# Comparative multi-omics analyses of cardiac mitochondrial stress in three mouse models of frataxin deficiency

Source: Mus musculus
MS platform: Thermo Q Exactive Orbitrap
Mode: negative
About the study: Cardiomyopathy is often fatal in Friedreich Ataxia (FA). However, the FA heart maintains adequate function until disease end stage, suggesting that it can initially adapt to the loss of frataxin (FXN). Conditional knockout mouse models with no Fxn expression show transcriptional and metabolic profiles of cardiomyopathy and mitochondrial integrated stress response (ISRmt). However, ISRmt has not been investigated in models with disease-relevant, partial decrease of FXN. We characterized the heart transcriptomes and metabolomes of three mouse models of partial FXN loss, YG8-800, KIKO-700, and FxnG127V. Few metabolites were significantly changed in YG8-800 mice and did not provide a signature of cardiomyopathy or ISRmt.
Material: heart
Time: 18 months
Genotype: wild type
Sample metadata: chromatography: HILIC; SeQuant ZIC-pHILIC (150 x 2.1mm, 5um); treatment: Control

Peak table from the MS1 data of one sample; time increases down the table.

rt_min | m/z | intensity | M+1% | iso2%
12.09 | 272.930 | 2.7e4 | - | -
12.09 | 117.039 | 2.3e4 | - | -
12.11 | 709.030 | 1.8e5 | 20 | -
12.11 | 268.974 | 1.1e5 | - | -
12.11 | 379.029 | 1.1e5 | - | -
12.11 | 250.973 | 8.4e4 | - | -
12.11 | 85.757 | 7.6e4 | - | -
12.11 | 152.996 | 6.8e4 | - | -
12.11 | 828.066 | 5.5e4 | - | -
12.11 | 656.053 | 5.2e4 | - | -
12.11 | 268.937 | 4.8e4 | - | -
12.11 | 523.019 | 4.8e4 | - | -
12.11 | 595.021 | 4.7e4 | - | -
12.11 | 687.047 | 4.0e4 | - | -
12.11 | 350.010 | 3.9e4 | - | -
12.11 | 166.051 | 3.8e4 | - | -
12.11 | 211.001 | 3.8e4 | - | -
12.11 | 483.007 | 2.9e4 | - | -
12.11 | 440.997 | 2.5e4 | - | -
12.13 | 310.994 | 2.6e5 | - | -
12.13 | 326.989 | 2.2e5 | - | -
12.13 | 351.006 | 1.4e5 | 15 | -
12.13 | 371.019 | 1.1e5 | - | -
12.13 | 390.044 | 1.1e5 | - | -
12.13 | 271.931 | 1.0e5 | - | -
12.13 | 138.980 | 8.5e4 | - | -
12.13 | 475.062 | 6.8e4 | - | -
12.13 | 731.012 | 5.5e4 | - | -
12.13 | 177.004 | 5.3e4 | - | -
12.13 | 382.093 | 5.1e4 | - | -
12.13 | 341.004 | 4.7e4 | - | -
12.13 | 881.043 | 4.5e4 | - | -
12.13 | 149.061 | 2.6e4 | - | -
12.13 | 168.067 | 2.4e4 | - | -
12.13 | 166.014 | 2.4e4 | - | -
12.13 | 329.004 | 2.3e4 | - | -
12.15 | 127.003 | 6.9e4 | - | -
12.15 | 190.966 | 5.7e4 | - | -
12.15 | 366.005 | 3.3e4 | - | -
12.15 | 254.013 | 2.9e4 | - | -
12.15 | 220.083 | 2.5e4 | - | -
12.17 | 154.975 | 1.8e5 | - | -
12.17 | 415.041 | 1.5e5 | - | -
12.17 | 141.019 | 6.6e4 | - | -
12.17 | 263.035 | 4.3e4 | - | -
12.17 | 620.126 | 4.1e4 | - | -
12.17 | 319.043 | 3.1e4 | - | -
12.17 | 370.022 | 3.1e4 | - | -
12.17 | 177.032 | 3.0e4 | - | -
12.17 | 406.039 | 3.0e4 | - | -
12.17 | 121.041 | 2.3e4 | - | -
12.19 | 448.113 | 1.5e5 | 15 | -
12.19 | 404.991 | 8.3e4 | - | -
12.19 | 554.056 | 5.9e4 | - | -
12.19 | 354.026 | 5.6e4 | - | -
12.19 | 576.038 | 4.4e4 | - | -
12.19 | 245.078 | 2.5e4 | - | -
12.21 | 417.091 | 3.6e4 | - | -
12.21 | 337.056 | 3.5e4 | - | -
12.21 | 125.900 | 2.5e4 | - | -
12.24 | 182.013 | 2.4e5 | - | -
12.24 | 382.042 | 2.2e5 | - | -
12.24 | 194.906 | 1.5e5 | - | -
12.24 | 620.018 | 4.5e4 | - | -
12.24 | 175.038 | 3.5e4 | - | -
12.24 | 92.034 | 2.3e4 | - | -
12.26 | 495.042 | 1.8e5 | 17 | -
12.26 | 366.067 | 1.2e5 | - | -
12.26 | 404.024 | 7.8e4 | - | -
12.26 | 127.003 | 6.6e4 | - | -
12.26 | 313.044 | 6.1e4 | - | -
12.26 | 116.929 | 5.2e4 | - | -
12.26 | 593.078 | 4.1e4 | - | -
12.26 | 373.029 | 2.9e4 | - | -
12.26 | 131.046 | 2.3e4 | - | -
12.26 | 149.989 | 2.2e4 | - | -
12.28 | 171.041 | 6.1e4 | - | -
12.28 | 390.982 | 5.8e4 | - | -
12.28 | 384.078 | 5.1e4 | - | -
12.28 | 314.013 | 3.6e4 | - | -
12.28 | 351.048 | 3.5e4 | - | -
12.28 | 137.003 | 3.4e4 | - | -
12.28 | 205.072 | 2.6e4 | - | -
12.30 | 232.010 | 2.8e5 | - | -
12.30 | 122.025 | 1.9e5 | - | -
12.30 | 157.050 | 1.2e5 | - | -
12.30 | 443.046 | 6.1e4 | - | -
12.30 | 391.033 | 2.6e4 | - | -
12.30 | 264.018 | 2.2e4 | - | -
12.30 | 117.075 | 2.1e4 | - | -
12.32 | 421.064 | 2.1e5 | - | -
12.32 | 127.999 | 1.4e5 | - | -
12.32 | 120.981 | 1.1e5 | - | -
12.32 | 409.043 | 7.2e4 | - | -
12.32 | 870.075 | 5.5e4 | - | -
12.32 | 211.026 | 5.4e4 | - | -
12.32 | 632.100 | 4.4e4 | - | -
12.32 | 325.014 | 3.7e4 | - | -
12.32 | 119.030 | 3.3e4 | - | -
12.32 | 470.037 | 2.5e4 | - | -
